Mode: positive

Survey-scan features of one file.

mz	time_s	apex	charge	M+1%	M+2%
619.591	1003	3.6e1	-	-	-
615.558	1003	2.4e1	-	-	-
561.513	1003	1.9e1	-	-	-
519.459	1003	1.2e1	-	-	-
129.994	1003	1.1e1	-	-	-
608.611	1003	4.7e1	-	-	-
638.652	1003	3.4e1	-	-	-
604.586	1004	4.3e1	-	-	-
146.984	1004	3.6e1	-	-	-
576.549	1004	3.3e1	-	-	-
548.517	1004	2.9e1	-	-	-
507.466	1004	1.3e1	-	-	-
609.615	1004	3.5e1	-	-	-
628.575	1004	2.9e1	-	-	-
551.523	1004	2.8e1	-	-	-
644.600	1005	3.0e1	-	-	-
603.575	1005	2.8e1	-	-	-
636.639	1005	4.3e1	-	-	-
662.649	1005	3.1e1	-	-	-
577.536	1005	2.8e1	-	-	-
732.706	1005	2.3e1	-	-	-
215.128	1005	2.2e1	-	-	-
112.111	1005	7.3e0	-	-	-
273.177	1006	3.1e1	-	-	-
631.589	1006	2.9e1	-	-	-
675.653	1006	2.5e1	-	-	-
315.181	1006	8.1e0	-	-	-
146.985	1006	4.2e1	-	-	-
540.554	1006	3.3e1	-	-	-
688.656	1006	3.0e1	-	-	-
676.661	1006	3.0e1	-	-	-
695.652	1006	2.2e1	-	-	-
665.663	1006	2.0e1	-	-	-
632.616	1007	4.1e1	-	-	-
637.631	1007	3.4e1	-	-	-
651.666	1007	2.6e1	-	-	-
551.538	1007	2.3e1	-	-	-
687.669	1007	2.2e1	-	-	-
112.018	1007	1.7e1	-	-	-
509.499	1007	1.4e1	-	-	-
505.447	1007	1.3e1	-	-	-
765.698	1007	7.1e0	-	-	-
182.196	1007	3.5e1	-	-	-
539.545	1007	2.9e1	-	-	-
522.506	1007	2.3e1	-	-	-
466.430	1007	1.0e1	-	-	-
618.599	1008	4.8e1	-	-	-
650.641	1008	4.1e1	-	-	-
538.164	1008	2.3e1	-	-	-
520.491	1008	1.7e1	-	-	-
596.614	1008	3.8e1	-	-	-
554.564	1008	3.6e1	-	-	-
550.533	1008	3.4e1	-	-	-
582.599	1008	3.3e1	-	-	-
710.663	1008	2.0e1	-	-	-
533.478	1008	1.5e1	-	-	-
580.579	1009	5.2e1	-	-	-
578.561	1009	5.1e1	-	-	-
576.547	1009	3.7e1	-	-	-
660.635	1009	3.3e1	-	-	-
526.537	1009	3.3e1	-	-	-
537.181	1009	3.0e1	-	-	-
629.570	1009	2.6e1	-	-	-
574.535	1009	2.5e1	-	-	-
301.150	1009	1.9e1	-	-	-
560.522	1009	2.4e1	-	-	-
673.625	1009	2.2e1	-	-	-
509.489	1009	1.3e1	-	-	-
419.322	1010	1.1e1	-	-	-
331.214	1010	9.2e0	-	-	-
592.579	1010	4.8e1	-	-	-
636.643	1010	4.3e1	-	-	-
642.603	1010	2.5e1	-	-	-
182.192	1010	2.4e1	-	-	-
617.581	1011	3.5e1	-	-	-
523.490	1011	1.5e1	-	-	-
566.561	1011	5.1e1	-	-	-
632.613	1011	4.6e1	-	-	-
610.625	1011	3.8e1	-	-	-
579.562	1011	2.9e1	-	-	-
548.518	1011	2.8e1	-	-	-
524.519	1011	2.5e1	-	-	-
567.553	1011	2.5e1	-	-	-
667.701	1011	2.2e1	-	-	-
716.687	1011	2.1e1	-	-	-
687.642	1011	1.9e1	-	-	-
105.953	1011	1.4e1	-	-	-
545.481	1011	1.2e1	-	-	-
553.552	1012	3.2e1	-	-	-
660.620	1012	3.1e1	-	-	-
551.527	1012	2.3e1	-	-	-
668.622	1012	2.2e1	-	-	-
671.625	1012	2.1e1	-	-	-
575.424	1012	2.0e1	-	-	-
613.550	1012	1.9e1	-	-	-
564.544	1012	4.3e1	-	-	-
635.623	1012	3.3e1	-	-	-
217.108	1012	1.9e1	-	-	-
538.524	1013	4.0e1	-	-	-
649.639	1013	3.0e1	-	-	-
659.629	1013	2.6e1	-	-	-
629.583	1013	2.4e1	-	-	-
573.509	1013	2.3e1	-	-	-
571.474	1013	2.1e1	-	-	-
752.723	1013	1.1e1	-	-	-
586.485	1013	8.1e0	-	-	-
630.589	1013	3.5e1	-	-	-
644.611	1013	3.3e1	-	-	-
591.558	1013	2.8e1	-	-	-
663.649	1013	2.4e1	-	-	-
170.104	1013	1.1e1	-	-	-
499.386	1013	9.1e0	-	-	-
147.941	1013	8.1e0	-	-	-
766.728	1013	7.8e0	-	-	-
588.552	1014	2.9e1	-	-	-
149.026	1014	2.7e1	-	-	-
567.570	1014	2.2e1	-	-	-
534.506	1014	2.1e1	-	-	-
493.451	1014	2.0e1	-	-	-
449.373	1014	9.1e0	-	-	-
623.639	1014	2.9e1	-	-	-
536.526	1014	2.9e1	-	-	-
645.605	1014	2.6e1	-	-	-
553.563	1014	2.3e1	-	-	-
654.596	1014	2.1e1	-	-	-
525.504	1014	1.9e1	-	-	-
158.967	1014	1.2e1	-	-	-
652.665	1015	3.6e1	-	-	-
273.170	1015	3.2e1	-	-	-
547.493	1015	2.2e1	-	-	-
673.657	1015	1.9e1	-	-	-
483.445	1015	7.1e0	-	-	-
516.460	1015	6.1e0	-	-	-
616.573	1015	3.5e1	-	-	-
600.547	1015	2.3e1	-	-	-
728.701	1015	1.6e1	-	-	-
506.476	1015	1.4e1	-	-	-
494.462	1015	1.4e1	-	-	-
484.503	1015	1.1e1	-	-	-
743.704	1015	9.1e0	-	-	-
590.567	1016	4.5e1	-	-	-
582.593	1016	4.1e1	-	-	-
562.524	1016	3.1e1	-	-	-
523.506	1016	2.1e1	-	-	-
526.415	1016	1.4e1	-	-	-
529.424	1016	1.4e1	-	-	-
112.121	1016	1.0e1	-	-	-
596.614	1016	5.0e1	-	-	-
624.642	1016	3.5e1	-	-	-
512.528	1016	2.1e1	-	-	-
572.517	1016	1.5e1	-	-	-
157.088	1016	1.4e1	-	-	-
422.381	1016	1.0e1	-	-	-
565.530	1017	1.5e1	-	-	-
505.452	1017	1.0e1	-	-	-
603.554	1017	3.2e1	-	-	-
631.612	1017	1.9e1	-	-	-
630.606	1018	2.7e1	-	-	-
149.032	1018	1.1e1	-	-	-
566.568	1018	4.1e1	-	-	-
431.329	1019	3.6e1	-	-	-
526.545	1019	2.3e1	-	-	-
109.103	1019	1.4e1	-	-	-
135.123	1019	7.1e0	-	-	-
240.238	1019	4.6e1	-	-	-
340.035	1019	4.4e1	-	-	-
961.582	1019	1.7e1	-	-	-
170.158	1019	1.6e1	-	-	-
571.481	1019	1.3e1	-	-	-
650.658	1020	5.2e1	-	-	-
282.280	1020	4.1e1	-	-	-
198.190	1020	4.0e1	-	-	-
254.253	1020	3.7e1	-	-	-
336.328	1020	3.2e1	-	-	-
390.303	1020	3.1e1	-	-	-
352.332	1020	2.7e1	-	-	-
366.343	1020	2.3e1	-	-	-
191.145	1020	2.0e1	-	-	-
619.462	1020	1.6e1	-	-	-
156.139	1020	1.3e1	-	-	-
669.599	1020	1.9e1	-	-	-
531.396	1020	1.7e1	-	-	-
267.185	1021	5.0e1	-	-	-
211.174	1021	4.5e1	-	-	-
487.366	1021	2.7e1	-	-	-
105.961	1021	1.0e1	-	-	-
173.134	1021	2.8e1	-	-	-
615.564	1021	1.7e1	-	-	-
341.353	1022	3.9e1	-	-	-
609.599	1022	2.9e1	-	-	-
672.627	1022	2.4e1	-	-	-
569.580	1022	2.0e1	-	-	-
338.532	1022	1.1e1	-	-	-
273.179	1022	3.1e1	-	-	-
124.085	1022	1.2e1	-	-	-
603.566	1023	3.3e1	-	-	-
537.506	1023	3.2e1	-	-	-
559.502	1023	2.0e1	-	-	-
525.532	1023	1.6e1	-	-	-
748.776	1023	1.0e1	-	-	-
717.710	1023	1.0e1	-	-	-
604.577	1023	4.5e1	-	-	-
554.570	1023	4.3e1	-	-	-
568.567	1023	3.6e1	-	-	-
391.296	1023	3.4e1	-	-	-
527.537	1023	1.1e1	-	-	-
486.502	1023	1.0e1	-	-	-
413.270	1024	3.5e1	-	-	-
591.568	1024	3.3e1	-	-	-
680.693	1024	3.3e1	-	-	-
730.712	1024	2.2e1	-	-	-
541.552	1024	1.6e1	-	-	-
660.635	1024	4.9e1	-	-	-
664.660	1024	4.2e1	-	-	-
563.532	1024	3.9e1	-	-	-
609.609	1024	3.7e1	-	-	-
601.543	1024	3.2e1	-	-	-
603.556	1024	2.8e1	-	-	-
700.663	1024	2.6e1	-	-	-
103.958	1024	1.8e1	-	-	-
498.518	1024	1.7e1	-	-	-
514.512	1024	1.2e1	-	-	-
522.501	1025	3.4e1	-	-	-
690.674	1025	3.3e1	-	-	-
523.497	1025	2.3e1	-	-	-
535.501	1025	2.3e1	-	-	-
587.525	1025	2.2e1	-	-	-
550.524	1025	4.3e1	-	-	-
624.635	1025	4.2e1	-	-	-
658.615	1025	4.1e1	-	-	-
654.606	1025	3.2e1	-	-	-
665.479	1025	2.9e1	-	-	-
570.582	1025	2.2e1	-	-	-
102.093	1025	2.0e1	-	-	-
528.551	1025	1.6e1	-	-	-
158.970	1025	1.5e1	-	-	-
574.532	1026	3.1e1	-	-	-
570.594	1026	2.2e1	-	-	-
414.281	1026	1.1e1	-	-	-
538.528	1026	3.7e1	-	-	-
670.629	1026	2.8e1	-	-	-
568.582	1027	5.0e1	-	-	-
576.537	1027	4.8e1	-	-	-
635.628	1027	4.3e1	-	-	-
443.341	1027	3.0e1	-	-	-
539.531	1027	2.9e1	-	-	-
391.289	1027	2.6e1	-	-	-
699.645	1027	1.6e1	-	-	-
472.493	1027	1.2e1	-	-	-
102.129	1027	5.0e1	-	-	-
575.533	1027	3.4e1	-	-	-
662.659	1028	4.9e1	-	-	-
678.674	1028	4.8e1	-	-	-
638.647	1028	4.5e1	-	-	-
577.546	1028	3.9e1	-	-	-
642.594	1028	3.7e1	-	-	-
567.558	1028	3.6e1	-	-	-
687.446	1028	3.0e1	-	-	-
597.617	1028	2.5e1	-	-	-
744.502	1028	2.5e1	-	-	-
102.088	1028	1.8e1	-	-	-
124.092	1028	1.1e1	-	-	-
680.492	1028	4.0e1	-	-	-
631.591	1028	3.7e1	-	-	-
698.196	1028	2.5e1	-	-	-
627.564	1028	1.9e1	-	-	-
588.533	1029	4.1e1	-	-	-
684.214	1029	3.9e1	-	-	-
523.507	1029	2.7e1	-	-	-
547.500	1029	2.5e1	-	-	-
509.492	1029	1.4e1	-	-	-
514.534	1029	1.4e1	-	-	-
688.662	1029	4.4e1	-	-	-
686.645	1029	3.6e1	-	-	-
565.538	1029	3.3e1	-	-	-
510.494	1029	3.2e1	-	-	-
601.536	1029	2.7e1	-	-	-
712.646	1029	2.6e1	-	-	-
734.721	1029	2.6e1	-	-	-
576.549	1030	5.3e1	-	-	-
589.538	1030	3.5e1	-	-	-
508.478	1030	2.6e1	-	-	-
600.544	1030	2.2e1	-	-	-
545.486	1030	2.0e1	-	-	-
504.463	1030	1.6e1	-	-	-
147.936	1030	1.4e1	-	-	-
562.531	1030	5.3e1	-	-	-
554.561	1030	5.1e1	-	-	-
548.516	1030	4.1e1	-	-	-
560.514	1030	3.4e1	-	-	-
419.323	1030	3.4e1	-	-	-
520.480	1030	2.8e1	-	-	-
653.585	1030	2.7e1	-	-	-
393.309	1030	2.0e1	-	-	-
136.027	1030	1.5e1	-	-	-
251.192	1030	8.1e0	-	-	-
546.496	1031	2.9e1	-	-	-
532.489	1031	2.9e1	-	-	-
737.700	1031	2.4e1	-	-	-
105.953	1031	7.3e0	-	-	-
437.390	1031	7.1e0	-	-	-
568.572	1031	5.0e1	-	-	-
182.196	1031	3.4e1	-	-	-
643.601	1031	3.0e1	-	-	-
670.612	1031	2.6e1	-	-	-
158.970	1031	2.6e1	-	-	-
750.715	1031	1.6e1	-	-	-
619.440	1031	1.4e1	-	-	-
149.028	1031	1.4e1	-	-	-
556.465	1031	1.4e1	-	-	-
554.444	1031	8.0e0	-	-	-
273.170	1032	4.4e1	-	-	-
579.564	1032	4.4e1	-	-	-
693.675	1032	3.2e1	-	-	-
512.507	1032	3.0e1	-	-	-
584.609	1032	2.7e1	-	-	-
533.478	1032	2.2e1	-	-	-
585.507	1032	2.1e1	-	-	-
550.532	1032	5.1e1	-	-	-
536.514	1032	4.6e1	-	-	-
619.599	1032	3.9e1	-	-	-
738.726	1032	1.9e1	-	-	-
519.485	1032	1.5e1	-	-	-
763.530	1032	1.5e1	-	-	-
149.934	1032	1.2e1	-	-	-
510.510	1033	3.4e1	-	-	-
603.552	1033	3.4e1	-	-	-
615.558	1033	3.3e1	-	-	-
687.666	1033	3.1e1	-	-	-
714.673	1033	3.0e1	-	-	-
640.567	1033	2.4e1	-	-	-
105.958	1033	1.5e1	-	-	-
619.587	1034	5.0e1	-	-	-
526.534	1034	3.9e1	-	-	-
561.517	1034	3.3e1	-	-	-
535.495	1034	2.8e1	-	-	-
674.644	1034	5.2e1	-	-	-
690.681	1034	4.1e1	-	-	-
642.586	1034	3.2e1	-	-	-
684.638	1034	3.1e1	-	-	-
698.653	1034	2.8e1	-	-	-
422.363	1034	1.9e1	-	-	-
170.102	1034	1.5e1	-	-	-
672.634	1035	4.3e1	-	-	-
657.608	1035	3.3e1	-	-	-
265.969	1035	2.9e1	-	-	-
521.476	1035	2.3e1	-	-	-
602.551	1035	4.8e1	-	-	-
524.511	1035	4.6e1	-	-	-
630.600	1035	4.3e1	-	-	-
182.192	1035	3.8e1	-	-	-
443.331	1035	3.6e1	-	-	-
526.423	1035	2.7e1	-	-	-
715.671	1035	2.1e1	-	-	-
559.502	1035	1.9e1	-	-	-
544.476	1035	1.8e1	-	-	-
146.986	1036	4.3e1	-	-	-
589.551	1036	4.1e1	-	-	-
637.626	1036	3.9e1	-	-	-
649.625	1036	3.8e1	-	-	-
419.318	1036	3.3e1	-	-	-
226.955	1036	3.1e1	-	-	-
570.470	1036	3.0e1	-	-	-
572.518	1036	2.5e1	-	-	-
729.715	1036	1.5e1	-	-	-
102.131	1036	5.1e1	-	-	-
662.653	1036	5.0e1	-	-	-
624.636	1036	5.0e1	-	-	-
670.612	1036	3.2e1	-	-	-
487.364	1036	3.2e1	-	-	-
700.663	1036	2.9e1	-	-	-
671.611	1036	2.3e1	-	-	-
585.501	1036	2.2e1	-	-	-
728.692	1036	2.0e1	-	-	-
171.155	1036	1.4e1	-	-	-
173.083	1036	8.1e0	-	-	-
399.314	1037	3.7e1	-	-	-
628.576	1037	3.6e1	-	-	-
546.501	1037	2.6e1	-	-	-
571.476	1037	2.4e1	-	-	-
429.318	1037	1.1e1	-	-	-
105.960	1037	8.1e0	-	-	-
642.598	1037	3.7e1	-	-	-
687.649	1037	3.3e1	-	-	-
355.282	1037	2.4e1	-	-	-
129.992	1037	2.2e1	-	-	-
621.453	1037	1.8e1	-	-	-
786.719	1037	1.3e1	-	-	-
130.161	1037	1.1e1	-	-	-
565.545	1038	4.3e1	-	-	-
553.550	1038	4.1e1	-	-	-
673.634	1038	3.2e1	-	-	-
229.149	1038	1.5e1	-	-	-
315.180	1038	1.1e1	-	-	-
593.575	1038	5.1e1	-	-	-
595.592	1038	4.9e1	-	-	-
633.598	1038	4.9e1	-	-	-
443.341	1038	4.1e1	-	-	-
617.575	1038	3.9e1	-	-	-
647.630	1038	3.6e1	-	-	-
